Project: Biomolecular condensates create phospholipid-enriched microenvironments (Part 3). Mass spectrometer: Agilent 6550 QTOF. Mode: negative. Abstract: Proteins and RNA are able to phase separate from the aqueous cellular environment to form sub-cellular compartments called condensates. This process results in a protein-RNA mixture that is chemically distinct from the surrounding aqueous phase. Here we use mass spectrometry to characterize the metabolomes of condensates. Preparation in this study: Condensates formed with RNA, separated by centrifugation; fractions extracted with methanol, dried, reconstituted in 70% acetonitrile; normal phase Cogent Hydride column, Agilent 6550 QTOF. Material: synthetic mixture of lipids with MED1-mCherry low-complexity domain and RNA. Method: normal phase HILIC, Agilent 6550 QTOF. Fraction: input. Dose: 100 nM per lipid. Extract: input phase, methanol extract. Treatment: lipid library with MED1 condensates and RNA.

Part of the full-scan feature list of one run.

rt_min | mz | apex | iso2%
2.42 | 110.977 | 4.2e5 | -
2.43 | 80.966 | 7.5e5 | -
2.47 | 305.024 | 9.7e4 | -
2.47 | 248.130 | 4.9e4 | -
2.47 | 307.023 | 4.8e4 | -
2.48 | 384.020 | 2.8e5 | 53
2.53 | 382.005 | 1.8e5 | -
2.53 | 571.165 | 1.7e5 | 16
2.53 | 127.017 | 1.3e5 | -
2.53 | 277.193 | 6.7e4 | -
2.55 | 276.138 | 1.2e5 | -
2.55 | 152.003 | 7.1e4 | -
2.55 | 184.008 | 6.2e4 | -
2.55 | 260.143 | 5.6e4 | -
2.55 | 129.015 | 4.8e4 | -
2.55 | 196.029 | 4.7e4 | -
2.56 | 311.154 | 3.0e5 | -
2.58 | 154.019 | 6.4e4 | -
2.60 | 512.061 | 6.5e4 | -
2.61 | 591.059 | 2.9e5 | 60
2.63 | 365.222 | 2.0e5 | 34
2.65 | 798.097 | 6.2e4 | -
2.66 | 497.168 | 8.7e5 | 12
2.66 | 315.041 | 2.6e5 | -
2.66 | 335.048 | 2.1e5 | -
2.66 | 511.183 | 7.9e4 | -
2.68 | 343.996 | 1.1e6 | 3
2.68 | 192.052 | 5.2e5 | -
2.68 | 483.152 | 1.7e5 | -
2.68 | 447.134 | 1.6e5 | -
2.68 | 519.149 | 1.5e5 | -
2.68 | 91.040 | 1.5e5 | -
2.68 | 182.980 | 9.7e4 | -
2.68 | 226.040 | 8.7e4 | -
2.68 | 241.081 | 7.6e4 | -
2.68 | 342.003 | 7.2e4 | -
2.68 | 214.040 | 5.3e4 | -
2.68 | 297.148 | 4.9e4 | -
2.68 | 163.025 | 4.6e4 | -
2.70 | 184.996 | 1.4e6 | 9
2.70 | 403.067 | 7.4e5 | 7
2.70 | 124.992 | 2.3e5 | -
2.70 | 166.985 | 1.4e5 | -
2.70 | 173.056 | 7.5e4 | -
2.70 | 290.099 | 6.1e4 | -
2.70 | 228.030 | 6.0e4 | -
2.70 | 121.033 | 5.6e4 | -
2.70 | 286.970 | 5.5e4 | -
2.70 | 215.034 | 5.0e4 | -
2.71 | 417.081 | 3.5e5 | -
2.71 | 188.982 | 2.0e5 | -
2.71 | 387.071 | 1.5e5 | -
2.71 | 94.982 | 1.1e5 | -
2.71 | 220.988 | 1.1e5 | -
2.71 | 135.030 | 1.1e5 | -
2.71 | 739.224 | 1.0e5 | -
2.71 | 863.256 | 9.6e4 | -
2.71 | 270.986 | 6.2e4 | -
2.71 | 238.980 | 6.0e4 | -
2.71 | 252.997 | 5.9e4 | -
2.71 | 287.007 | 4.5e4 | -
2.71 | 302.993 | 4.4e4 | -
2.73 | 789.258 | 3.6e5 | 17
2.73 | 138.985 | 1.8e5 | -
2.73 | 775.241 | 6.7e4 | -
2.73 | 811.238 | 5.4e4 | -
2.75 | 248.081 | 5.6e5 | -
2.75 | 241.077 | 1.1e5 | -
2.75 | 103.004 | 7.4e4 | -
2.75 | 119.035 | 5.7e4 | -
2.75 | 255.088 | 5.7e4 | -
2.76 | 89.024 | 8.3e4 | -
2.78 | 130.956 | 7.6e4 | -
2.80 | 326.030 | 2.3e5 | -
2.81 | 234.005 | 1.6e5 | -
2.81 | 190.015 | 5.3e4 | -
2.83 | 417.071 | 7.0e4 | -
2.88 | 248.974 | 1.4e6 | -
2.91 | 424.062 | 6.4e4 | -
2.93 | 402.083 | 1.5e6 | 6
2.93 | 215.032 | 4.8e4 | -
2.94 | 109.992 | 2.2e5 | -
3.04 | 392.010 | 1.2e5 | -
3.04 | 639.087 | 1.0e5 | -
3.04 | 346.997 | 8.2e4 | -
3.09 | 105.019 | 1.1e5 | -
3.11 | 391.009 | 4.9e5 | -
3.13 | 112.986 | 3.4e5 | -
3.13 | 68.996 | 7.2e4 | -
3.16 | 162.983 | 5.4e4 | -
3.23 | 144.996 | 9.2e4 | -
3.26 | 61.988 | 5.2e4 | -
3.38 | 342.004 | 4.9e4 | -
3.39 | 194.992 | 5.7e4 | -
3.41 | 289.270 | 5.3e4 | -
3.42 | 215.059 | 4.7e4 | -
3.61 | 94.991 | 4.1e5 | -
3.67 | 289.278 | 5.6e4 | -
3.76 | 125.001 | 1.6e6 | -
3.76 | 289.284 | 5.8e4 | -
4.02 | 152.987 | 3.8e5 | -
4.10 | 112.938 | 2.7e5 | -
4.12 | 273.073 | 7.7e4 | -
4.12 | 405.026 | 6.0e4 | -
4.38 | 247.093 | 9.2e4 | -
4.42 | 289.272 | 6.3e4 | -
4.48 | 292.087 | 4.8e6 | -
4.65 | 194.050 | 5.4e5 | 6
4.65 | 486.139 | 1.8e5 | -
4.73 | 116.929 | 1.4e5 | -
4.73 | 294.091 | 7.5e4 | -
4.88 | 123.044 | 1.9e5 | -
4.90 | 145.039 | 1.3e6 | -
4.90 | 145.540 | 1.4e5 | -
4.95 | 289.283 | 5.8e4 | -
5.49 | 341.109 | 1.0e5 | -
5.56 | 152.987 | 4.2e5 | -
5.67 | 289.274 | 4.9e4 | -
5.69 | 405.026 | 4.6e4 | -
5.71 | 112.937 | 1.2e5 | -
6.04 | 170.082 | 4.6e4 | -
6.07 | 138.983 | 6.9e4 | -
6.09 | 138.971 | 7.1e4 | -
6.24 | 144.995 | 6.6e4 | -
6.27 | 241.108 | 5.8e4 | -
6.37 | 208.065 | 1.7e5 | -
6.67 | 606.158 | 8.9e4 | -
6.88 | 605.156 | 3.8e5 | -
7.00 | 389.048 | 9.0e4 | -
7.16 | 335.048 | 1.5e6 | 2
7.16 | 315.042 | 4.0e5 | -
7.16 | 649.118 | 4.5e4 | -
7.18 | 161.021 | 3.4e5 | -
7.25 | 289.276 | 4.6e4 | -
7.39 | 147.030 | 6.8e4 | -
7.53 | 171.067 | 4.1e5 | -
7.54 | 127.076 | 4.5e4 | -
7.58 | 919.227 | 8.0e4 | -
7.61 | 551.066 | 5.5e4 | -
7.69 | 187.062 | 7.4e4 | -
7.73 | 161.045 | 5.5e4 | -
7.76 | 351.050 | 2.6e5 | -
7.76 | 369.060 | 2.2e5 | -
7.79 | 263.009 | 4.6e4 | -
7.83 | 333.039 | 6.1e4 | -
7.84 | 627.137 | 4.8e4 | -
7.86 | 192.088 | 2.6e5 | -
7.86 | 189.040 | 4.7e4 | -
7.86 | 193.087 | 4.5e4 | -
7.88 | 187.098 | 6.2e4 | -
7.97 | 170.082 | 7.4e4 | -
7.99 | 117.020 | 2.4e5 | -
8.06 | 227.140 | 5.4e4 | -
8.09 | 174.041 | 6.3e5 | -
8.11 | 127.076 | 6.3e4 | -
8.12 | 171.067 | 5.5e5 | -
8.12 | 313.065 | 2.5e5 | -
8.16 | 160.026 | 9.5e5 | -
8.16 | 116.035 | 5.7e4 | -
8.22 | 133.015 | 3.0e6 | 1
8.24 | 236.989 | 1.3e5 | 12
8.24 | 115.004 | 1.2e5 | -
8.30 | 209.013 | 4.9e4 | -
8.32 | 319.115 | 3.4e5 | -
8.32 | 272.089 | 3.1e5 | -
8.32 | 88.988 | 3.0e5 | -
8.32 | 194.906 | 1.5e5 | -
8.32 | 147.030 | 1.1e5 | -
8.32 | 176.057 | 1.0e5 | -
8.32 | 288.950 | 8.8e4 | -
8.32 | 373.009 | 6.4e4 | -
8.32 | 370.868 | 5.4e4 | -
8.35 | 190.036 | 8.8e5 | -
8.35 | 389.005 | 4.2e5 | -
8.37 | 204.052 | 1.2e5 | -
8.40 | 389.051 | 3.5e6 | 6
8.40 | 411.030 | 5.0e4 | -
8.42 | 288.003 | 1.0e5 | -
8.42 | 467.027 | 9.5e4 | 18
8.42 | 449.017 | 6.2e4 | 20
8.47 | 117.020 | 1.1e5 | -
8.47 | 216.910 | 6.7e4 | -
8.47 | 370.054 | 5.0e4 | -
8.49 | 194.928 | 8.5e5 | -
8.50 | 196.924 | 7.9e4 | -
8.52 | 175.938 | 2.0e5 | -
8.55 | 176.935 | 2.8e5 | -
8.55 | 196.977 | 4.8e4 | -
8.57 | 255.233 | 2.4e5 | -
8.57 | 98.957 | 1.8e5 | -
8.57 | 178.072 | 8.0e4 | -
8.57 | 284.268 | 4.9e4 | -
8.59 | 96.961 | 4.6e6 | -
8.59 | 174.938 | 3.6e6 | -
8.59 | 223.134 | 3.0e5 | -
8.59 | 269.248 | 5.1e4 | -
8.60 | 1033.988 | 5.1e5 | -
8.60 | 292.946 | 1.7e5 | 13
8.60 | 270.925 | 1.2e5 | -
8.60 | 329.029 | 1.1e5 | -
8.62 | 283.264 | 2.5e5 | -
8.62 | 233.155 | 2.3e5 | -
8.62 | 227.202 | 7.5e4 | -
8.62 | 239.129 | 6.9e4 | -
8.64 | 99.009 | 4.8e4 | -
8.65 | 59.014 | 2.0e6 | -
8.65 | 351.220 | 4.6e4 | -
8.73 | 438.012 | 1.8e5 | 14
8.73 | 420.002 | 1.3e5 | 14
8.75 | 360.036 | 5.5e6 | 6
8.77 | 361.994 | 1.9e5 | 7
8.77 | 284.049 | 4.7e4 | -
8.79 | 262.069 | 8.0e6 | 2
8.79 | 218.078 | 2.7e5 | -
8.79 | 340.045 | 1.0e5 | -
8.79 | 322.034 | 8.7e4 | -
8.79 | 187.072 | 5.7e4 | -
8.88 | 379.252 | 5.4e4 | -
8.90 | 132.031 | 5.4e5 | -
8.90 | 277.181 | 5.4e4 | -
8.90 | 224.137 | 4.7e4 | -
8.92 | 203.067 | 9.8e4 | -
8.98 | 131.035 | 6.7e4 | -
9.00 | 352.997 | 4.5e5 | 57
9.00 | 356.993 | 1.8e5 | 12
9.00 | 252.015 | 4.4e4 | -
9.02 | 229.047 | 6.8e4 | -
9.03 | 145.046 | 6.1e4 | -
9.03 | 215.057 | 4.7e4 | -
9.05 | 241.144 | 9.9e4 | -
9.07 | 194.906 | 1.7e5 | -
9.07 | 254.911 | 5.5e4 | -
9.08 | 252.915 | 4.0e5 | -
9.12 | 253.915 | 4.6e4 | -
9.13 | 347.004 | 2.0e6 | 39
9.13 | 172.999 | 2.8e5 | -
9.13 | 173.996 | 1.2e5 | -
9.13 | 350.998 | 1.2e5 | -
9.13 | 368.988 | 1.1e5 | -
9.13 | 695.013 | 8.3e4 | 80
9.13 | 639.092 | 5.9e4 | 46
9.13 | 370.983 | 5.0e4 | -
9.13 | 351.049 | 4.7e4 | -
9.18 | 335.048 | 6.2e5 | 3
9.18 | 369.060 | 4.5e4 | -
9.20 | 315.042 | 5.5e5 | -
9.20 | 343.995 | 3.2e5 | -
9.20 | 172.958 | 2.3e5 | -
9.20 | 340.001 | 2.3e5 | 16
9.20 | 542.950 | 9.6e4 | 52
9.21 | 185.082 | 7.0e4 | -
9.21 | 373.009 | 6.6e4 | 15
9.21 | 344.038 | 4.5e4 | -
9.23 | 291.084 | 5.1e6 | 2
9.23 | 319.115 | 6.1e5 | 3
9.23 | 155.002 | 2.8e5 | -
9.23 | 243.088 | 1.2e5 | -
9.23 | 233.925 | 1.2e5 | -
9.23 | 336.898 | 6.3e4 | 17
9.23 | 145.040 | 4.5e4 | -
9.25 | 309.171 | 5.1e5 | 6
9.25 | 292.892 | 3.3e5 | -
9.25 | 310.902 | 2.6e5 | -
9.25 | 293.176 | 1.6e5 | -
9.25 | 246.940 | 1.6e5 | -
9.25 | 234.922 | 1.1e5 | -
9.25 | 157.062 | 1.0e5 | -
9.25 | 170.082 | 9.7e4 | -
9.25 | 370.869 | 9.3e4 | 21
9.25 | 174.041 | 9.1e4 | -
9.25 | 483.135 | 5.7e4 | -
9.25 | 311.902 | 5.4e4 | -
9.25 | 294.890 | 5.3e4 | -
9.25 | 312.900 | 4.5e4 | -
9.26 | 232.925 | 7.4e5 | -
9.26 | 330.094 | 1.3e5 | -
9.26 | 116.928 | 1.2e5 | -
9.26 | 323.187 | 7.9e4 | -
9.26 | 293.891 | 6.7e4 | -
9.26 | 405.158 | 5.3e4 | -
9.28 | 130.945 | 8.3e4 | -
9.30 | 115.921 | 1.2e5 | -
9.31 | 100.934 | 5.3e4 | -
9.33 | 351.998 | 8.5e4 | -
9.35 | 327.081 | 1.3e5 | -
9.35 | 289.115 | 7.9e4 | -
9.38 | 403.067 | 9.0e5 | -
9.38 | 383.076 | 2.5e5 | -
9.38 | 365.064 | 6.2e4 | -
9.40 | 653.108 | 4.6e4 | -
9.41 | 405.025 | 4.1e5 | 7
9.43 | 305.102 | 2.4e7 | 3
9.43 | 611.205 | 4.6e5 | 6
9.43 | 273.073 | 2.8e5 | -
9.43 | 191.020 | 1.8e5 | -
9.43 | 633.187 | 1.7e5 | -
9.45 | 303.193 | 5.4e4 | -
9.50 | 589.160 | 7.0e4 | -
9.54 | 359.040 | 2.1e5 | -
9.56 | 261.074 | 8.0e6 | 2
9.56 | 339.049 | 7.9e4 | -
9.58 | 360.999 | 6.7e4 | -
9.58 | 321.038 | 5.8e4 | -
9.64 | 389.051 | 1.6e5 | -
9.64 | 619.171 | 4.5e4 | -
9.66 | 145.039 | 1.2e5 | -
9.66 | 313.065 | 6.4e4 | -
9.66 | 605.156 | 5.3e4 | -
9.68 | 292.892 | 1.2e5 | -
9.68 | 310.902 | 8.0e4 | -
9.68 | 391.010 | 5.6e4 | -
9.69 | 291.085 | 9.1e6 | -
9.73 | 203.068 | 5.4e4 | -
9.74 | 604.178 | 8.7e4 | -
9.78 | 388.067 | 2.7e5 | -
9.78 | 312.081 | 6.6e4 | -
9.79 | 603.187 | 1.9e5 | -
9.79 | 390.025 | 1.5e5 | -
9.81 | 290.101 | 2.0e7 | -
9.81 | 581.206 | 3.6e5 | -
9.81 | 246.110 | 6.6e4 | -
9.81 | 350.066 | 4.6e4 | -
9.83 | 368.076 | 1.1e5 | -
9.88 | 215.068 | 1.5e6 | 1
9.88 | 314.994 | 6.6e4 | -
9.88 | 634.126 | 4.7e4 | -
9.91 | 343.021 | 1.0e5 | -
9.94 | 344.003 | 1.2e5 | -
9.96 | 157.098 | 9.9e4 | -
9.98 | 307.080 | 2.9e6 | 2
9.98 | 405.070 | 1.7e5 | -
9.98 | 233.078 | 1.3e5 | -
9.98 | 201.088 | 7.7e4 | -
9.98 | 385.056 | 7.1e4 | -
9.99 | 176.943 | 1.3e5 | -
9.99 | 98.965 | 5.0e4 | -
10.04 | 319.115 | 1.3e5 | -
10.04 | 292.892 | 1.2e5 | -
10.04 | 310.902 | 8.4e4 | -
10.04 | 327.081 | 4.8e4 | -
10.06 | 335.047 | 1.3e5 | -
10.06 | 194.906 | 9.2e4 | -
10.07 | 169.017 | 4.4e4 | -
10.14 | 313.065 | 8.9e4 | -
10.14 | 333.039 | 5.5e4 | -
10.16 | 351.050 | 2.2e5 | -
10.16 | 369.060 | 1.7e5 | -
10.17 | 389.051 | 3.0e5 | -
10.17 | 391.009 | 2.2e5 | -
10.21 | 238.892 | 1.3e5 | -
10.21 | 145.540 | 4.8e4 | -
10.29 | 313.054 | 3.8e5 | 19
10.29 | 919.208 | 7.2e4 | -
10.31 | 605.147 | 6.2e5 | 20
10.31 | 156.023 | 5.0e4 | -
10.42 | 115.921 | 5.4e4 | -
10.52 | 329.031 | 3.8e5 | -
10.55 | 951.159 | 2.1e5 | -
10.57 | 913.213 | 7.1e5 | 10
10.57 | 621.121 | 5.0e5 | -
10.57 | 164.012 | 1.9e5 | -
10.59 | 589.182 | 4.8e4 | -
10.64 | 972.260 | 1.5e5 | -
10.64 | 680.169 | 5.9e4 | -
10.70 | 247.094 | 1.7e5 | -
10.72 | 605.156 | 3.8e5 | -
10.72 | 313.065 | 6.5e4 | -
10.74 | 292.088 | 8.4e6 | 1
10.80 | 145.039 | 5.8e5 | -
10.82 | 123.044 | 1.1e5 | -
10.82 | 145.540 | 7.4e4 | -
10.90 | 291.087 | 2.5e7 | -
10.94 | 329.030 | 2.1e5 | -
10.95 | 233.078 | 4.9e5 | -
10.95 | 215.068 | 4.3e5 | -
10.98 | 122.970 | 2.4e6 | -
10.98 | 313.065 | 5.3e4 | -
11.00 | 100.968 | 6.9e4 | -
11.00 | 262.910 | 5.0e4 | -
11.02 | 123.969 | 1.2e5 | -
11.02 | 320.881 | 8.4e4 | -
11.02 | 124.967 | 8.3e4 | -
11.02 | 176.949 | 6.1e4 | -
11.03 | 180.941 | 2.1e5 | -
11.03 | 98.972 | 1.5e5 | -
11.03 | 240.908 | 9.4e4 | -
11.13 | 286.911 | 6.9e4 | -
11.18 | 284.915 | 1.5e5 | -
11.18 | 283.264 | 5.5e4 | -
11.20 | 255.233 | 5.7e4 | -
11.20 | 342.886 | 5.1e4 | -
11.22 | 178.945 | 7.1e4 | -
11.22 | 238.912 | 5.5e4 | -
11.27 | 282.919 | 5.3e4 | -
11.33 | 144.976 | 5.9e4 | -
11.45 | 204.942 | 7.4e4 | -
11.46 | 605.156 | 2.3e5 | -
11.46 | 415.063 | 6.3e4 | -
11.46 | 142.979 | 4.5e4 | -
11.63 | 248.973 | 2.2e5 | -
